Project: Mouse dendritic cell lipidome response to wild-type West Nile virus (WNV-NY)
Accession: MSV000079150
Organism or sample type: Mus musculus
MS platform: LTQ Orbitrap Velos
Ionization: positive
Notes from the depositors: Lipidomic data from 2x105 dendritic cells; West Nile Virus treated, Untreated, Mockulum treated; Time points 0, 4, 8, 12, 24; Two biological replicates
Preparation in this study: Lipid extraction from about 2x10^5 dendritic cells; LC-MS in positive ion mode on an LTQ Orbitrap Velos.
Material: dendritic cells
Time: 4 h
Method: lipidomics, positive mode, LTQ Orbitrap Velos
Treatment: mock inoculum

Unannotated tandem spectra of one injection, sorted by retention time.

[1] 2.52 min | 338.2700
strong (>30%): 321.1626 320.1732 303.3322 293.2655
medium (5-30%): 306.2488 302.3518 297.2228 294.1063 278.2376 275.2214 246.0333 240.9278 240.0494 233.1824 225.1774 219.1953 201.1739 187.0227 180.1182
weak (<5%): 296.2252 157.1086

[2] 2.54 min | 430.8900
strong (>30%): 413.1516 320.9341 318.8766
medium (5-30%): 414.0383 395.1939 343.1294 342.0560 341.1846 210.8787 208.9031
weak (<5%): 409.1328 404.0955 398.2804 386.4255 385.2260 384.1969 375.2207 337.1071 324.8423

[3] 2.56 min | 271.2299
strong (>30%): 253.1624 231.9248 230.1408 168.0081 135.1175 121.1015 98.9762
medium (5-30%): 199.1346 178.8663 153.1296 144.9823 116.9821

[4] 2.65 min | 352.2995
strong (>30%): 335.3101 334.2886 307.2337 294.3263 289.1924 270.2540
medium (5-30%): 344.3242 336.2752 325.2277 316.1528 310.2934 306.3576 291.1185 268.0158 259.2377 254.1794 253.2387 230.8597 206.1959 191.1674 181.0802 161.1100 156.1183 111.1510
weak (<5%): 288.1094

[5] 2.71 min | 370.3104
strong (>30%): 353.2249 352.2653 334.3777 325.2102
medium (5-30%): 361.2572 355.1184 350.1845 329.0474 328.2454 321.3258 313.2521 312.2261 311.2527 307.1317 289.2781 282.2613 254.2387 250.9711 241.2451 223.9430 220.1037 218.1979 210.1584 208.0774 199.1932 185.2296 181.1534 124.0008

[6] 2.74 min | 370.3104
strong (>30%): 355.2354 353.1987 352.4264 329.0935 328.3051 325.2872 307.2087
medium (5-30%): 362.3126 361.1755 356.0096 350.0251 338.1241 335.2832 332.2540 329.9246 325.9419 316.2860 303.0701 299.2086 298.1402 279.2318 265.2020 245.0475 200.1502 195.1254 181.0534
weak (<5%): 300.2513 240.1221

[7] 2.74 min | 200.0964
strong (>30%): 200.0958
weak (<5%): 172.1012 171.0929 108.0451

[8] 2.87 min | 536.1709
strong (>30%): 344.9793 299.0641 281.0535 149.0460
medium (5-30%): 415.0398 359.0303 326.9694 239.0969 225.0443 223.0654 221.0869 167.0566
weak (<5%): 377.3838 374.0216 321.0281 312.3319 285.1178 265.2144 257.0220 256.7998 160.8560 159.0253

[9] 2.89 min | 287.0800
strong (>30%): 177.0690
medium (5-30%): 224.9677 222.9706 160.9776 125.0008
weak (<5%): 259.1122 162.9749 111.0216 98.9850 97.0059

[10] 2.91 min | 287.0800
strong (>30%): 269.2495 177.0331
medium (5-30%): 270.2278 259.1641 245.1558 243.3043 241.8839 231.2906 229.1370 227.1558 226.2453 222.9490 213.2031 189.2242
weak (<5%): 268.2774 257.2841 255.0916 251.2799 225.0881 187.0289 181.1528 178.0042 174.1275 149.1774 137.1633 135.1692

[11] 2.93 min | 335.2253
strong (>30%): 317.2614 121.0293
medium (5-30%): 303.1157 275.1216 241.0520 128.9542
weak (<5%): 306.7647 194.1179 167.0942 121.8589 109.8713 103.9162 102.9170 95.0863

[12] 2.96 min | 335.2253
strong (>30%): 317.2548
medium (5-30%): 318.2469 303.2787 291.2188 271.2702 181.1644 149.0630 89.1101
weak (<5%): 326.3515 308.1899 304.2464 299.3124 290.2696 289.2041 277.0606 234.9243 223.1981 205.1478 195.1985 185.1825 177.1788 169.0926

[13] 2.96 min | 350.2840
strong (>30%): 348.6753 336.1830 318.1717 290.1790 271.2209 262.1844 220.1266 210.1679 176.1085

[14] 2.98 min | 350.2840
strong (>30%): 332.2782 292.2137 290.2252
medium (5-30%): 335.8686 333.2199 318.3170 316.2124 313.0321 312.0643 274.9658 273.0402 262.2815 259.1302 234.0950 230.2912 182.1170
weak (<5%): 295.8647 293.3347 281.0310 258.1943 250.2530 241.0294 220.0315 177.1061 171.1401 149.0035

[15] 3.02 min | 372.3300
strong (>30%): 356.0948 355.2514 354.1952 336.3158 334.1938 327.2374 309.1923 260.2148
medium (5-30%): 357.2153 335.2750 331.0505 330.0925 328.1271 326.1756 317.2322 316.1686 314.2150 313.1754 312.0716 298.1711 287.9493 273.2647 259.3100 242.2194 171.1252 129.0344
weak (<5%): 283.9213 216.9301

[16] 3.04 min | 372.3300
strong (>30%): 356.2469 355.3805 354.2185 327.1678
medium (5-30%): 345.3536 340.1771 336.3001 334.2525 325.9717 313.2140 310.2320 309.3080 298.0572 295.1299 288.0630 286.9893 286.1942 260.1714 259.1275 257.9703 253.1470 244.1112 173.0672 147.0849 129.0767 112.0532
weak (<5%): 329.9603 215.0646

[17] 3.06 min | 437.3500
strong (>30%): 420.0599 419.1443 406.7776 392.3776 324.9759
medium (5-30%): 429.1793 423.4585 391.2347 381.2160 379.9051 374.2563 369.3197 363.1042 351.1920 335.1889 323.9586 322.9364 322.0935 316.6841 302.2466 283.3188 269.2258 254.1899 248.2581 244.1219 235.2241 210.8431 209.0878

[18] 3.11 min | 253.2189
strong (>30%): 235.2011
medium (5-30%): 221.1125 217.2337 207.2222 176.9621 175.0143 155.1106 127.1180
weak (<5%): 236.2422 211.1804 197.1644 195.0902 194.1828 183.1988 137.0522 125.0954 123.0110 121.1074 111.1492

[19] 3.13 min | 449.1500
strong (>30%): 393.0894
medium (5-30%): 449.1538 337.0271 260.9949 109.0767
weak (<5%): 407.3337 382.8658 377.8409 374.6637 350.8739 329.3281 315.1418 274.1453 227.8335 140.0124 105.8838

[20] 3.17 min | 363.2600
strong (>30%): 345.1775 318.1339 316.2672 265.1380 247.1386 99.0947
medium (5-30%): 359.2365 354.1616 346.0811 335.3295 332.0587 331.1292 321.3489 307.3116 304.2729 303.1674 301.7122 293.2281 291.0502 281.1360 279.0078 244.0789 231.1887 149.1172 128.0177
weak (<5%): 290.0598 249.0748 195.0810

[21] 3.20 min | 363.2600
strong (>30%): 345.2782 318.2646 247.0944 148.9642
medium (5-30%): 348.2159 330.2460 327.0331 319.0255 317.2392 316.3418 291.2930 288.9241 265.1446 252.0834 203.0481
weak (<5%): 346.1523 336.8201 332.2703 331.1268 300.2664 287.0038 263.3107 239.0815 234.1564 229.2730 220.0046 215.2204 193.1903

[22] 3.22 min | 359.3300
strong (>30%): 314.2974
medium (5-30%): 343.0728 342.2634 341.1208 296.2780 278.2492
weak (<5%): 331.1163 327.3515 323.1837 320.9301 315.3391 312.1889 311.2452 303.3689 294.7775 288.2076 285.0627 269.9858 231.2835 211.0573 210.1795 143.0323

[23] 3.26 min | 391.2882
strong (>30%): 279.1288 148.9676 113.0982
medium (5-30%): 374.2228 373.2864 261.1501 167.1043 71.1045
weak (<5%): 359.1386 331.7585 329.1367 297.2536 293.2060

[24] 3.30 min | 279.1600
strong (>30%): 262.1785 261.1980 243.1788 205.0333 148.9975
medium (5-30%): 270.0047 247.1270 244.2012 237.1055 233.1962 223.2054 221.1375 209.1268 195.0573 193.1867 191.0887 179.2185 176.9779 171.1783 167.0559 163.1464 153.1183 137.1801 133.1742 127.1221 123.0881 121.1313 109.1274

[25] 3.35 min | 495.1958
strong (>30%): 465.1731
medium (5-30%): 439.0956 433.1796 409.0950 387.1825
weak (<5%): 466.0864

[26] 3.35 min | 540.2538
strong (>30%): 495.1939 465.1836 433.1572 409.1202 387.1959
medium (5-30%): 439.1320 377.0938 369.1850 331.1327
weak (<5%): 313.1206 201.1029

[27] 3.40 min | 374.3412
strong (>30%): 329.1772
medium (5-30%): 358.0751 357.2291 356.1304 328.3086 319.1402 311.2125
weak (<5%): 361.0171 347.0880 345.9046 343.2070 332.1998 297.1648 293.7148 291.1129 284.0828 283.1342 279.2793 256.1335 246.1982 237.1555 188.9417 141.9556 137.0965

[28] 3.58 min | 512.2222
strong (>30%): 503.4138 495.2704 493.9082
medium (5-30%): 473.4142 467.3422 454.3719 452.8267 452.0814 450.9676 449.0354 440.2155 438.6956 423.4334 399.9804 396.4349 393.1545 366.9547 323.1823 269.3382
weak (<5%): 481.1662 431.4752 373.3098 355.3429 341.2712 293.1317 278.2553 211.1455 175.0674

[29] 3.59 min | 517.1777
strong (>30%): 517.1769
medium (5-30%): 455.1396 409.1782
weak (<5%): 487.1658 456.1442 410.1831

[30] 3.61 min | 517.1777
strong (>30%): 487.3035 455.2664 409.2402
medium (5-30%): 507.8083 500.2826 499.3964 498.5143 494.5384 488.2416 474.9454 472.3878 471.1341 456.2390 439.0720 432.4016 411.4078 410.2781 402.4548
weak (<5%): 489.8752 473.3286 461.3681 457.3698 446.2764 430.4320 427.5050 399.2895 377.4547 145.1227

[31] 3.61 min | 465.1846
strong (>30%): 433.1571 377.0944 331.1328
medium (5-30%): 387.1952 369.1855 321.0303 313.1219 259.0154 231.0799 213.0538 195.0431 181.0273 175.0171 147.0214 117.0109
weak (<5%): 465.1829 447.1711 409.1193 283.1118 275.0691 241.0643 229.0038 227.0495 179.0479 165.0318 149.0364 113.0006

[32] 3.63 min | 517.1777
strong (>30%): 517.1706
medium (5-30%): 499.2272 487.1245 472.0397 455.2034 409.3144
weak (<5%): 513.0968 509.3027 508.4788 500.1335 487.9877 484.9512 481.3967 480.3362 478.9378 475.3553 473.0121 457.2002 456.2219 449.0179 432.0845 431.2699 422.3100 410.3111 388.8763 367.1788 292.0995 211.0401

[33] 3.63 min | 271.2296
strong (>30%): 253.1600 231.9228 219.2586 215.0496 189.1104 140.8625 113.8871 90.8820

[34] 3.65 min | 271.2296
strong (>30%): 253.1826
medium (5-30%): 254.0758 239.2809 237.1913 228.0908 227.1603 226.1460 216.0581 215.2010 213.1254 211.2044 205.2545 199.1888 183.1679 182.2186 179.2086 160.0492 147.0273 131.0421 105.1099
weak (<5%): 244.2618 229.1725 196.9080 195.0321 187.2001 169.1219 159.0493 125.1423

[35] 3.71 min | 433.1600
strong (>30%): 377.0739 320.9918
medium (5-30%): 416.4033 415.1051 347.1103 322.9585
weak (<5%): 404.1992 389.1626 388.1351 378.2373 321.9819 318.9075 208.9771 147.0418

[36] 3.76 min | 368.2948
strong (>30%): 198.1140 181.0274
medium (5-30%): 350.1986 327.0808 318.1724 290.1775 262.1823 234.1147 142.0507
weak (<5%): 350.3363 294.7800 259.2256 237.1699 147.1177 91.0315

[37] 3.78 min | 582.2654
strong (>30%): 495.1939 465.1832 433.1571 387.1955
medium (5-30%): 439.1299 424.4333 409.1203 377.0940 369.1873 331.1359
weak (<5%): 355.4258 303.1897 260.1130 251.9157 249.0750 208.2003 205.2315 146.9203 141.0749 130.8577 90.1119

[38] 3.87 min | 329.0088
strong (>30%): 252.9822 250.9933
medium (5-30%): 311.2147 174.9943
weak (<5%): 176.9619

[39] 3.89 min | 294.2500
strong (>30%): 277.2182
medium (5-30%): 259.2074 249.2232

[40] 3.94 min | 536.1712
strong (>30%): 415.0399 299.0639 281.0533 149.0458
medium (5-30%): 359.0308 344.9796 341.0210 239.0964 223.0660 221.0857 167.0567
weak (<5%): 503.1140 403.9349 326.9651 306.6885 265.2540 229.2251 181.1227 154.1001 104.0868

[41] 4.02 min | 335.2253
strong (>30%): 317.2611
weak (<5%): 303.1086 277.1763 149.0245 128.9546 121.0289

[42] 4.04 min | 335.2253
strong (>30%): 317.3297
medium (5-30%): 318.2773 290.3205 289.2025 277.2362 223.1909 205.1634 149.0513
weak (<5%): 326.8440 319.8437 314.8966 303.1434 291.0498 279.2512 263.1716 257.0078 233.0545 221.1664 216.2029 186.9346 175.1000 161.1817

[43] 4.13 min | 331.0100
strong (>30%): 98.9851
medium (5-30%): 275.0704 231.0801 176.9904 175.0166 174.9935 108.0453
weak (<5%): 252.9990 227.0496 101.0607 100.9893

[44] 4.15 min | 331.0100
strong (>30%): 254.9965 252.9988
medium (5-30%): 313.3696 275.1351 231.1505 177.0293 175.0123
weak (<5%): 314.2904 299.1840 99.0109

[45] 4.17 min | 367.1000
strong (>30%): 340.1292 308.9682
medium (5-30%): 349.1589 341.0872 335.2795 233.0265 175.0516 117.1059
weak (<5%): 350.2628 338.9631 336.1932 333.1305 295.2396 293.1926 291.1903 279.2328 251.0797 248.0370 237.0202 198.1056 174.0162

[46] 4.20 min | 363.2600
strong (>30%): 345.2073 318.2084 247.0623 148.9839 99.1067
medium (5-30%): 347.0963 346.1471 333.1383 317.3142 316.1751 306.9753 295.1483 265.1892 257.1643 256.0363 250.0529 245.8662 187.1279
weak (<5%): 335.2410 334.1674 315.1298 276.1641 258.1606 195.0245 193.1696 151.0332 128.8302 126.0048

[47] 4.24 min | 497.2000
strong (>30%): 497.1992 467.1907 435.1631 411.1262 389.2019 371.1916 333.1394
medium (5-30%): 449.1806 434.1607 433.1581 410.1278 388.2007 387.1960 379.0994 378.0966 377.0962 370.1876 369.1843 332.1355 331.1332 315.1285
weak (<5%): 441.1339 406.3056 369.4212 253.0986 181.0273 127.0153 92.0314

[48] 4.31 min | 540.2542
strong (>30%): 495.1947 465.1843 433.1578 409.1208 387.1964
medium (5-30%): 439.1320 377.0948 369.1857 331.1332
weak (<5%): 313.1220

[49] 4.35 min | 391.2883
strong (>30%): 279.1109 148.9338
medium (5-30%): 373.2694 261.0404 166.9527 113.0590 71.0946
weak (<5%): 374.2687 359.2340 346.1900 260.2646

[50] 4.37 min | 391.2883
strong (>30%): 279.1000 149.0069 113.0565
medium (5-30%): 372.9797 261.0502 167.0823
weak (<5%): 373.9676 359.4359 149.8881

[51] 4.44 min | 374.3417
strong (>30%): 358.2457 337.1285 258.7308 128.9539 124.8579 108.0456
medium (5-30%): 267.9416 110.0431 104.9984
